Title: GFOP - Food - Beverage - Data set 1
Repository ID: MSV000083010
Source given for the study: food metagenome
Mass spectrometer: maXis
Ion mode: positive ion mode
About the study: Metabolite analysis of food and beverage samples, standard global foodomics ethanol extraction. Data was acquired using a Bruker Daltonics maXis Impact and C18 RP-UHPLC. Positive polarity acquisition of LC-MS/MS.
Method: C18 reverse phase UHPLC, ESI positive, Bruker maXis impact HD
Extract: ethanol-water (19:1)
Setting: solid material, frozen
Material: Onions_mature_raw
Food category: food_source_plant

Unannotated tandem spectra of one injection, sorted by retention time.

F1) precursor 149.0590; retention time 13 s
mz,intensity
84.0810,100
86.9933,67
105.0033,48
110.0078,28
128.0192,26
96.9882,24
68.9827,19
85.0845,13
123.0144,13
146.0275,11
100.0234,10
82.0143,7
106.0038,6
87.9936,6
129.0193,4
130.0859,4
124.0148,3
67.0550,3

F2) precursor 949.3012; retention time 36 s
mz,intensity
556.1809,100
274.0921,30
557.1838,25
538.1703,22
472.1384,18
520.1609,18
265.0852,14
558.1816,8
502.1494,7
394.1279,6
539.1740,6
256.0812,6
238.0703,6
473.1428,4
521.1642,4
275.0948,4
248.0591,4
208.0608,3

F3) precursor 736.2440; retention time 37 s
mz,intensity
394.1276,100
265.0847,59
248.0585,25
162.0584,18
319.0964,18
395.1300,17
230.0472,15
266.0866,9
247.0749,7
396.1273,5
130.0504,4
267.0793,4
172.0437,3
249.0630,3
144.0115,3
231.0502,3

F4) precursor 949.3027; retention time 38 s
mz,intensity
556.1804,100
274.0913,31
557.1839,25
538.1707,24
472.1395,20
520.1591,17
265.0845,14
558.1809,8
502.1509,6
238.0710,6
256.0814,6
539.1721,5
394.1272,5
521.1627,4
275.0959,4
473.1407,4
248.0578,4
226.0718,3

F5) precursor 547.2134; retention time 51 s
mz,intensity
188.0703,100
205.0972,24
189.0739,13
146.0599,10
206.0998,4

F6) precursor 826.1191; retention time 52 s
mz,intensity
622.0284,100
188.0700,24
623.0317,16
205.0967,15

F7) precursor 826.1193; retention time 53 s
mz,intensity
622.0284,100
188.0703,24
623.0313,15
205.0968,15
189.0727,3

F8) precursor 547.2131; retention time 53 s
mz,intensity
188.0697,100
205.0966,29
189.0729,14
146.0592,11
261.1450,5
145.0325,3
132.1021,3
159.0915,3

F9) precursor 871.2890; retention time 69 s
mz,intensity
291.1003,100
162.0579,21
292.1037,14
145.0310,11
293.1008,5

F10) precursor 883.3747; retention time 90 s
mz,intensity
295.1287,100
166.0860,19
296.1318,18

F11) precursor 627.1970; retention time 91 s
mz,intensity
351.0858,100
624.0342,82
333.0775,32
627.1998,14
352.0910,12
295.1270,11
369.0983,10
222.0448,10
625.0358,9
623.0318,8
334.0744,7
166.0825,7
240.0523,7
498.1544,6
120.0823,6
542.0111,6
305.0786,5
278.1017,4
462.1199,4

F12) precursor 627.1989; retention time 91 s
mz,intensity
351.0862,100
624.0355,70
333.0737,36
166.0861,20
352.0870,18
295.1306,15
369.0982,15
627.2025,15
625.0343,14
240.0541,12
222.0427,9
498.1526,9
462.1161,8
542.0101,6
120.0781,5
204.0346,4
305.0795,4
560.0241,4
334.0518,3
623.0443,3

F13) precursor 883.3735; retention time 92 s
mz,intensity
295.1288,100
166.0861,17
296.1312,17

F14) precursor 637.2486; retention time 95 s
mz,intensity
295.1282,100
166.0857,73
120.0812,23
296.1296,20
278.1021,13
167.0914,11
232.0953,6
130.0507,6
214.0724,5
297.1350,5
186.0934,4
279.1039,3

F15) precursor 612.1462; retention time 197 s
mz,intensity
287.0548,100
483.1032,61
408.0721,37
233.0597,18
265.0296,17
170.0787,15
306.0580,14
612.1431,14
219.0783,13
288.0595,13
380.0754,13
231.0452,11
334.0543,11
484.1055,10
148.0241,10
179.0490,10
485.1022,9
305.0625,8
313.1885,7
308.0889,7
409.0760,6
184.0643,6
199.0719,6
130.0484,5
410.0744,5
381.0842,4
342.1113,4
449.1034,4
594.1323,4
157.1333,4
368.0369,4
256.0686,4
130.9985,4
201.9992,4
112.0392,4
216.0261,4

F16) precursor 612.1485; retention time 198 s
mz,intensity
287.0552,100
483.1031,39
408.0718,25
288.0573,18
306.0568,13
380.0793,12
612.1510,11
484.1068,10
273.0909,10
233.0591,10
265.0295,9
231.0426,8
305.0637,8
170.0802,7
409.0739,7
449.1099,6
334.0562,6
251.0538,6
130.0487,6
410.0688,6
148.0255,5
316.1309,5
116.0516,5
289.0363,5
219.0800,5
315.0449,4
130.9982,4
538.1191,4
485.1011,4
340.0595,3
179.0475,3
381.0790,3
443.0758,3
211.0172,3
308.0942,3

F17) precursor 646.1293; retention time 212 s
mz,intensity
487.0854,100
303.0497,29
521.0585,28
503.0509,20
377.0164,19
488.0898,18
325.0304,16
395.0277,11
403.0485,8
465.1033,7
304.0496,6
359.0097,6
340.9990,6
145.0485,5
185.0442,4
522.0579,4
419.0329,4
484.0767,4
504.0541,4
443.0308,3
484.5827,3

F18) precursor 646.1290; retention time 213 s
mz,intensity
487.0841,100
303.0492,21
488.0908,15
503.0483,13
377.0166,12
521.0580,11
325.0319,11
324.0253,8
185.0446,6
395.0232,5
465.1013,5
522.0610,5
504.0561,4
318.0675,4
359.0076,4
622.0335,4
304.0524,3
403.0510,3
319.0656,3

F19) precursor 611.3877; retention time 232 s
mz,intensity
611.3875,100
255.1450,16
227.1388,14
272.1714,12
86.0968,7
175.1194,3
340.2246,2
256.1458,2
228.1403,2
273.1750,2
230.1499,2
199.1435,2
312.2274,2
368.2309,1
212.1386,1
140.0820,1
385.2555,1
158.0919,1
112.0858,1
133.0855,1
254.1627,1
341.2289,1
115.0872,1

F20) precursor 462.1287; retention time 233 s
mz,intensity
303.0502,100
302.0668,40
219.0780,18
130.0475,17
304.0514,15
208.0600,12
179.0459,11
238.0703,9
116.0696,9
245.0589,8
202.0524,8
251.0522,8
162.0188,7
170.0795,7
348.1241,7
256.0762,6
116.0520,6
142.0441,5
177.0317,5
126.0561,5
308.0922,5
239.0716,4
220.0907,4
233.0582,4
192.0618,4
203.0546,4
321.1208,4
144.0118,4
112.0407,4
212.0917,4
120.0817,4

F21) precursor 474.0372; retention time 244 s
mz,intensity
153.0540,100
215.0544,83
317.0649,50
162.0578,26
125.0590,25
145.0316,18
95.0128,13
154.0561,12
316.0797,9
216.0548,8
126.0615,4
141.0553,4
143.0703,4
116.0531,3
317.0100,3

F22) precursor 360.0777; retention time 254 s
mz,intensity
162.0576,100
145.0312,72
116.0504,17
194.0298,16
177.0540,14
163.0594,11
104.9836,11
214.0463,9
202.0906,7
147.0397,7
121.0643,6
113.0393,6
314.1383,6
146.0315,5
120.0110,4
200.0742,4
195.0238,4
148.0256,4
99.0255,4
163.0275,4
114.0471,3
115.0552,3
84.0819,3

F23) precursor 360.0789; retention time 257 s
mz,intensity
162.0580,100
145.0317,51
194.0294,20
104.9811,14
116.0535,12
163.0613,8
177.0521,7
164.0536,5
148.0247,5
146.0351,5
147.0299,4
120.0125,4
106.9986,3

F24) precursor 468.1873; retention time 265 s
mz,intensity
303.0493,100
271.0958,45
147.0439,23
304.0533,21
455.1335,9
137.0582,8
272.1006,6
145.0483,4
305.0490,4
148.0482,4

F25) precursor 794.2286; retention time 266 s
mz,intensity
314.1386,100
177.0543,31
315.1415,17
273.0395,13
319.0443,5
178.0582,4

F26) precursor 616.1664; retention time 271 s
mz,intensity
149.0454,100
238.0715,87
208.0610,80
256.0800,43
274.0916,42
219.0785,38
386.1053,37
534.1430,37
130.0495,32
582.1558,29
540.0057,29
226.0714,25
558.0151,25
202.0525,21
331.0940,20
73.0118,20
564.1459,16
457.1467,15
291.0665,14
426.1311,13
476.0047,13
600.1723,12
257.0787,11
456.1479,11
104.9841,11
147.0303,11
186.0184,10
179.0493,10
393.9702,10
289.0460,10
220.0589,10
243.0406,9
142.0510,9
202.1091,9
245.0594,9
194.0843,9

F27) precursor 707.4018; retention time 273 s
mz,intensity
707.4017,100
303.0509,27
698.8858,15
699.3870,13
227.1387,11
650.3815,7
699.8911,5
86.0968,4
650.8829,4
304.0572,3
229.1090,3
529.2852,3
597.8546,3
651.8907,2
228.1445,2
237.1303,2
663.3902,2
537.7873,2

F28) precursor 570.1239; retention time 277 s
mz,intensity
303.0502,100
268.0815,17
304.0530,14
570.1193,7
124.0398,6
305.0547,6
106.0289,4

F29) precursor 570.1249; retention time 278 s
mz,intensity
303.0492,100
304.0533,17
268.0806,15
570.1238,8
124.0380,7
305.0566,7
106.0289,7
184.0674,5
269.0855,5
250.0694,4

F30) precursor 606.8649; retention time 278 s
mz,intensity
606.8612,100
86.0975,14
237.1332,9
303.0451,8
428.7482,8
227.1356,8
175.1190,6
493.7994,5
605.2156,4

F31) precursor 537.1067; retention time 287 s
mz,intensity
375.0537,100
376.0551,21
333.0063,14
377.0511,8
334.0091,3
305.0097,3

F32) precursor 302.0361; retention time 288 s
mz,intensity
104.9827,100
145.0306,20
162.0574,14
116.0526,10
138.9686,9
73.0098,7
106.9782,7
113.0440,6
153.0177,6
229.0519,6
181.0198,5
147.0190,5
118.9988,5
165.0173,5
99.0263,5
114.0493,5
146.0257,5
107.0002,3

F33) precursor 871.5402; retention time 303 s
mz,intensity
871.5410,100
515.2957,4
227.1389,3
237.1339,3
532.3252,2
724.4748,2
516.3004,2
350.2178,1
340.2242,1
86.0967,1
212.1370,1
678.4678,1
254.1599,1
593.3808,1
418.2421,1
706.4642,1
228.1451,1
594.3808,1
227.1128,1
628.3780,1
707.4677,1
238.1375,1

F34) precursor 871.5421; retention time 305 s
mz,intensity
871.5370,100
203.0495,10
515.3065,7
228.1414,5

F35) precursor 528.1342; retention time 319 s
mz,intensity
149.0453,100
202.0531,30
147.0287,29
219.0802,23
170.0804,20
116.0516,16
104.9817,12
348.1248,8
179.0472,7
73.0131,7
273.0930,6
150.0468,6
203.0562,5
148.0305,4
115.0567,4
151.0411,4
116.0724,4
291.0641,3
177.0329,3

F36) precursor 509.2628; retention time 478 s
mz,intensity
509.2632,100
339.2898,55
170.9787,41
463.2201,11
227.0057,10
340.2903,8
124.9389,7
201.0519,6
464.2219,5
327.2288,4

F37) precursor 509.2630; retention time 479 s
mz,intensity
509.2599,100
339.2876,42
170.9796,35
463.2221,16
124.9359,13
340.2936,11
183.0418,5
188.9916,5
435.2271,5

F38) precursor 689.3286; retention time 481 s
mz,intensity
509.2627,100
510.2659,29
170.9796,6
589.4388,5
463.2207,4
464.2164,3
509.1591,3

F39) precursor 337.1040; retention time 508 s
mz,intensity
224.1270,100
225.1325,16
195.0892,7
152.1093,5

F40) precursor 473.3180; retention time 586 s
mz,intensity
361.1924,100
305.1324,58
362.1932,32
417.2590,28
249.0703,13
418.2550,10
306.1329,8
363.2007,5
